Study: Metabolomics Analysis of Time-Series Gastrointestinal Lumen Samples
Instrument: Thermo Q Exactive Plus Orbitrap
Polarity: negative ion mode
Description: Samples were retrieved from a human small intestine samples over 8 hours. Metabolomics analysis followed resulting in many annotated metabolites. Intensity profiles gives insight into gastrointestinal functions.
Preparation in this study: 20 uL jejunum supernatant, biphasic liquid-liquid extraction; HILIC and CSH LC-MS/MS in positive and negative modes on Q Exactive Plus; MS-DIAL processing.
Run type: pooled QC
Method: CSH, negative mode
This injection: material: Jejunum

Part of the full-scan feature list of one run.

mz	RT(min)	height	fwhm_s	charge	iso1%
300.1254	12.14	1.6e5	7	-	-
440.2846	12.14	1.5e5	4	-	-
1116.8936	12.15	8.3e5	10	1	53
1055.8694	12.15	5.1e5	11	-	-
1013.8219	12.15	3.5e5	6	1	85
927.9830	12.15	3.2e5	5	1	73
445.3525	12.15	2.5e5	3	-	-
304.2101	12.15	2.2e5	13	-	-
1091.8462	12.15	2.1e5	3	-	-
391.4265	12.15	2.0e5	5	-	-
144.1096	12.15	2.0e5	3	-	-
357.2827	12.15	1.9e5	3	-	-
473.2165	12.15	1.5e5	10	-	-
140.9859	12.16	2.8e5	5	-	-
1057.8737	12.16	2.5e5	3	-	-
137.0260	12.16	2.3e5	5	-	-
174.1122	12.16	2.3e5	3	-	-
135.0344	12.16	2.2e5	6	-	-
306.9547	12.18	1.6e5	12	-	-
168.0289	12.18	1.5e5	5	-	-
292.1909	12.18	1.5e5	10	-	-
141.0469	12.19	2.8e5	6	-	-
148.1117	12.19	2.0e5	3	-	-
212.0995	12.19	1.9e5	2	-	-
211.2263	12.19	1.9e5	6	-	-
134.0457	12.19	1.7e5	3	-	-
141.0220	12.19	2.3e5	6	-	-
212.9265	12.19	2.0e5	6	-	-
391.4320	12.19	1.4e5	4	-	-
1115.8909	12.20	9.4e5	10	-	-
1056.8726	12.20	4.1e5	13	-	-
439.2827	12.20	4.1e5	26	-	-
970.0294	12.20	2.9e5	4	-	-
425.3376	12.20	1.8e5	14	-	-
1372.1360	12.20	1.6e5	7	-	-
373.3133	12.20	1.3e5	6	-	-
150.0004	12.21	1.6e5	5	-	-
213.1324	12.23	1.8e5	3	-	-
971.0327	12.23	1.6e5	3	-	-
203.0315	12.24	1.4e5	6	-	-
394.2858	12.25	7.2e5	43	-	-
141.0090	12.25	2.1e5	5	-	-
197.0780	12.25	1.5e5	4	-	-
1330.0872	12.25	1.4e5	7	-	-
135.0344	12.26	2.3e5	29	-	-
339.1989	12.26	2.1e5	4	-	-
158.1254	12.26	1.5e5	5	-	-
214.0651	12.26	1.7e5	3	-	-
441.2795	12.26	1.5e5	6	-	-
141.0469	12.28	2.6e5	7	-	-
211.0944	12.28	1.4e5	5	-	-
139.0055	12.29	9.0e5	24	-	-
297.1522	12.29	4.6e5	36	-	-
129.0906	12.29	4.6e5	30	-	-
1370.1301	12.29	2.4e5	4	1	89
192.9573	12.29	2.3e5	6	-	-
1012.0759	12.29	2.2e5	3	1	94
387.0619	12.29	1.9e5	2	-	-
1328.0853	12.29	1.8e5	2	1	87
239.1258	12.29	1.8e5	4	-	-
363.2561	12.29	1.7e5	2	-	-
1256.0447	12.29	1.4e5	6	-	-
174.1122	12.30	2.1e5	5	-	-
1257.0481	12.31	1.2e5	6	-	-
163.1115	12.32	2.0e5	25	-	-
141.0220	12.32	1.9e5	7	-	-
1054.1236	12.33	1.5e5	4	1	55
473.2167	12.34	1.5e5	5	-	-
265.1472	12.35	2.2e5	2	-	-
141.0090	12.35	2.1e5	5	-	-
221.1537	12.35	1.9e5	9	-	-
332.2353	12.35	1.4e5	7	-	-
1096.1684	12.35	1.4e5	2	-	-
333.2622	12.36	2.8e5	16	-	-
357.2826	12.36	2.3e5	23	-	-
435.3305	12.36	2.2e5	3	-	-
282.2511	12.36	1.6e5	7	-	-
373.3132	12.36	1.4e5	12	-	-
126.0909	12.37	5.2e5	39	-	-
273.1814	12.37	1.5e5	5	-	-
157.0856	12.37	4.9e5	39	-	-
1061.9372	12.38	1.7e5	2	-	-
241.2164	12.38	1.3e5	17	-	-
389.2899	12.39	2.3e5	19	-	-
123.0072	12.39	1.2e5	7	-	-
311.1679	12.40	1.1e6	34	-	-
372.2745	12.40	4.3e5	27	-	-
171.1377	12.40	4.0e5	46	-	-
287.1968	12.40	1.8e5	4	-	-
297.2426	12.40	1.7e5	5	-	-
213.1358	12.40	1.4e5	6	-	-
155.0699	12.40	1.4e5	14	-	-
212.0203	12.40	1.1e6	5	-	-
294.1786	12.40	3.4e5	30	-	-
393.1707	12.40	1.8e5	11	-	-
354.2641	12.40	1.7e5	6	-	-
160.0965	12.41	1.5e5	2	-	-
201.0243	12.41	1.3e5	4	-	-
212.1333	12.42	1.1e6	4	-	-
352.2121	12.42	3.0e5	13	-	-
123.0106	12.42	2.6e5	15	-	-
212.0483	12.42	1.6e5	7	-	-
337.2352	12.43	4.6e5	41	-	-
199.1693	12.43	2.4e5	12	-	-
348.2300	12.43	1.8e5	5	-	-
115.0749	12.43	1.7e5	6	-	-
232.1696	12.43	1.6e5	13	-	-
256.2355	12.44	7.8e5	40	-	-
365.2661	12.44	4.4e5	43	1	17
290.1754	12.44	2.6e5	25	-	-
212.0961	12.44	2.2e5	7	-	-
423.2752	12.44	1.9e5	4	-	-
132.0552	12.44	1.7e5	2	-	-
820.6412	12.44	1.6e5	3	-	-
364.2248	12.44	1.4e5	2	-	-
486.9719	12.44	1.3e5	14	-	-
439.3530	12.44	1.2e5	12	-	-
312.1713	12.44	1.9e5	15	-	-
370.2585	12.44	1.6e5	3	-	-
212.9317	12.44	1.6e5	4	-	-
185.1170	12.44	1.4e5	15	-	-
240.1597	12.45	1.9e5	12	-	-
282.9749	12.45	1.8e5	3	-	-
242.1752	12.45	1.5e5	9	-	-
269.2479	12.46	1.5e5	4	-	-
441.2796	12.47	1.7e5	10	-	-
482.9847	12.47	1.4e5	3	-	-
118.0283	12.48	2.8e5	24	-	-
375.1780	12.48	2.3e5	22	-	-
141.0221	12.48	2.1e5	2	-	-
140.1066	12.48	1.8e5	3	-	-
181.0526	12.48	1.4e5	2	-	-
129.0542	12.48	2.9e5	12	-	-
144.1096	12.48	2.2e5	13	-	-
265.9462	12.48	1.6e5	12	-	-
268.1158	12.48	1.5e5	6	-	-
274.1805	12.49	3.6e5	28	-	-
141.0090	12.49	2.0e5	7	-	-
151.0386	12.49	1.7e5	5	-	-
447.2693	12.49	1.4e5	13	-	-
186.1124	12.50	7.7e5	37	-	-
227.2007	12.50	3.2e5	23	-	-
212.0552	12.50	2.9e5	3	-	-
155.0699	12.50	1.4e5	2	-	-
141.0211	12.51	2.2e5	11	-	-
213.0142	12.51	2.1e5	3	-	-
184.0966	12.51	1.8e5	12	-	-
236.1043	12.51	1.7e5	4	-	-
169.0857	12.51	1.3e5	5	-	-
146.0233	12.51	1.3e5	10	-	-
171.1014	12.51	6.1e5	36	-	-
118.0283	12.51	2.4e5	5	-	-
131.0698	12.51	2.0e5	6	-	-
482.3318	12.51	1.9e5	5	-	-
304.2113	12.51	1.5e5	8	-	-
150.0004	12.51	1.5e5	3	-	-
273.1816	12.51	1.3e5	4	-	-
333.1546	12.51	1.3e5	4	-	-
325.1834	12.52	9.1e5	38	1	21
409.2903	12.52	7.8e5	24	1	31
263.9491	12.52	4.2e5	18	-	-
118.9680	12.52	3.1e5	22	-	-
238.9473	12.52	1.8e5	14	-	-
231.9778	12.52	1.7e5	3	-	-
338.9362	12.52	1.6e5	3	-	-
409.3052	12.52	1.5e5	22	-	-
212.1330	12.53	1.1e6	2	-	-
389.2898	12.53	2.5e5	6	-	-
143.9900	12.53	2.2e5	10	-	-
137.0260	12.53	2.1e5	8	-	-
119.9455	12.53	1.6e5	11	-	-
407.1870	12.53	1.6e5	4	-	-
366.2696	12.53	1.4e5	6	-	-
235.1206	12.53	1.2e5	5	-	-
270.9419	12.54	3.5e5	21	-	-
196.0239	12.54	2.5e5	3	-	-
279.2321	12.54	1.6e5	6	-	-
272.9389	12.54	1.4e5	7	-	-
304.9949	12.54	1.4e5	7	-	-
121.0280	12.55	3.9e5	37	-	-
511.0161	12.55	1.8e5	4	-	-
233.1540	12.55	1.6e5	26	-	-
417.3046	12.55	1.3e5	8	-	-
212.1279	12.55	1.1e6	3	1	13
427.0176	12.55	2.2e5	2	-	-
328.1675	12.55	1.9e5	7	-	-
141.0088	12.55	1.9e5	4	-	-
212.9263	12.55	1.9e5	4	-	-
458.9407	12.55	1.7e5	2	-	-
226.1439	12.55	1.3e5	17	-	-
286.1108	12.56	8.5e5	33	-	-
116.9709	12.56	7.7e5	29	-	-
362.9808	12.56	6.5e5	36	-	-
280.9778	12.56	5.3e5	31	-	-
356.2798	12.56	4.6e5	29	-	-
172.0965	12.56	3.3e5	34	-	-
411.2868	12.56	3.1e5	20	-	-
483.3267	12.56	2.3e5	4	-	-
350.9620	12.56	1.9e5	3	-	-
322.9661	12.56	1.6e5	4	-	-
